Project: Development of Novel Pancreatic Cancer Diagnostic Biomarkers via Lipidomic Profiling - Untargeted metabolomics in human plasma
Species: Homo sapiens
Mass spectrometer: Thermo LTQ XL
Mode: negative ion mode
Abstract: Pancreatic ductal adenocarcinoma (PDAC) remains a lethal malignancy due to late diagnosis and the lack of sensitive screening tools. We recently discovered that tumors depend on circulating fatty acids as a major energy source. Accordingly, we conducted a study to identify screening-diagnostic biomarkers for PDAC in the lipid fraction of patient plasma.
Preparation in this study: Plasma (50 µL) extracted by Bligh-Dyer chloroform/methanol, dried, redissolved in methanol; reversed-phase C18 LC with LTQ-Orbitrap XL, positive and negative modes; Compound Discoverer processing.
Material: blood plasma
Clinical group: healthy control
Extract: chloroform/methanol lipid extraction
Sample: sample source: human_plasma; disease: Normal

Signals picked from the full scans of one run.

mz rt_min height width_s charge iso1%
113.0 2.72 1.7e6 55 - -
215.2 2.79 7.7e4 6 - -
239.2 2.82 1.1e5 9 - -
229.2 2.84 6.6e4 9 - -
187.1 2.84 6.3e4 3 - -
130.0 2.84 5.9e4 14 - -
91.0 2.92 1.0e6 3 - -
311.2 2.92 7.8e5 10 1 16
181.0 2.92 3.3e5 49 - -
249.0 2.92 2.5e5 37 - -
159.0 2.92 1.2e5 57 - -
316.9 2.92 9.3e4 3 - -
321.2 2.92 9.2e4 5 - -
91.0 3.05 8.0e5 8 - -
391.3 3.10 8.1e6 5 1 26
427.3 3.10 1.4e6 5 1 22
459.3 3.10 5.4e5 5 1 22
429.3 3.10 4.3e5 5 - -
449.3 3.10 2.9e5 5 - -
454.3 3.10 1.5e5 3 - -
241.2 3.19 1.3e5 5 - -
326.2 3.20 1.5e5 12 - -
250.1 3.22 6.6e5 6 1 16
393.2 3.22 7.1e4 6 - -
325.2 3.23 7.9e5 11 - -
293.2 3.23 2.9e5 8 - -
238.9 3.23 7.9e4 22 - -
170.9 3.23 6.4e4 10 - -
105.0 3.25 9.9e4 22 - -
229.2 3.25 7.0e4 38 - -
169.0 3.25 5.7e4 7 - -
316.9 3.31 6.0e4 16 - -
313.1 3.32 2.4e5 4 - -
242.9 3.32 9.0e4 27 - -
159.0 3.32 7.0e4 29 - -
323.2 3.33 4.7e5 5 - -
277.2 3.33 1.4e5 5 - -
315.1 3.33 9.1e4 3 - -
297.2 3.38 8.7e4 8 - -
339.2 3.41 6.0e5 10 1 19
170.9 3.44 4.7e4 5 - -
130.0 3.47 6.1e4 5 - -
91.0 3.48 3.7e5 6 - -
243.2 3.48 1.4e5 10 - -
257.2 3.48 1.2e5 47 - -
512.3 3.52 2.5e5 6 1 26
586.3 3.54 1.9e5 5 - -
145.1 3.54 5.0e4 8 - -
238.9 3.59 5.9e4 4 - -
271.2 3.62 1.3e5 46 - -
321.2 3.62 9.2e4 4 - -
169.0 3.62 7.1e4 20 - -
316.9 3.62 6.4e4 4 - -
378.2 3.66 1.0e5 5 - -
538.3 3.67 4.0e5 6 1 25
473.3 3.68 8.7e5 7 1 28
269.2 3.68 7.9e4 7 - -
297.2 3.72 6.5e4 11 - -
249.1 3.74 1.4e5 5 - -
612.3 3.78 2.3e5 5 1 34
526.3 3.79 8.7e4 4 - -
588.3 3.80 2.8e5 5 1 31
524.3 3.80 2.5e5 4 1 29
91.0 3.81 3.0e5 10 - -
285.2 3.81 1.2e5 35 - -
500.3 3.82 1.7e5 5 - -
295.2 3.83 1.1e5 5 - -
564.3 3.83 1.4e6 5 1 29
476.3 3.84 3.5e5 5 1 27
554.3 3.84 8.7e4 4 - -
632.3 3.84 5.9e4 3 - -
145.1 3.90 6.0e4 25 - -
229.2 3.90 5.0e4 10 - -
173.1 3.91 1.5e5 98 - -
379.2 3.92 2.8e5 4 - -
333.2 3.92 7.4e4 2 - -
608.3 3.92 7.4e4 8 - -
369.2 3.93 6.5e4 2 - -
201.1 3.94 5.0e4 17 - -
181.0 3.95 9.4e4 8 - -
249.0 3.96 7.8e4 7 - -
103.0 3.96 6.5e4 7 - -
175.0 3.96 5.8e4 7 - -
590.3 3.98 6.7e4 3 - -
566.3 3.99 7.7e4 3 - -
155.0 4.02 3.3e4 3 - -
540.3 4.04 3.6e6 7 1 27
480.3 4.04 4.8e4 4 - -
452.3 4.07 2.2e5 5 - -
530.3 4.08 1.3e5 9 - -
339.2 4.10 7.6e5 5 1 23
297.2 4.13 1.7e5 5 - -
566.3 4.14 1.1e6 5 1 29
313.3 4.14 1.2e5 7 - -
556.3 4.14 6.7e4 4 - -
159.1 4.14 5.4e4 4 - -
478.3 4.15 1.4e5 4 - -
301.2 4.16 3.8e5 4 1 22
187.1 4.16 6.9e4 7 - -
257.2 4.18 5.3e4 9 - -
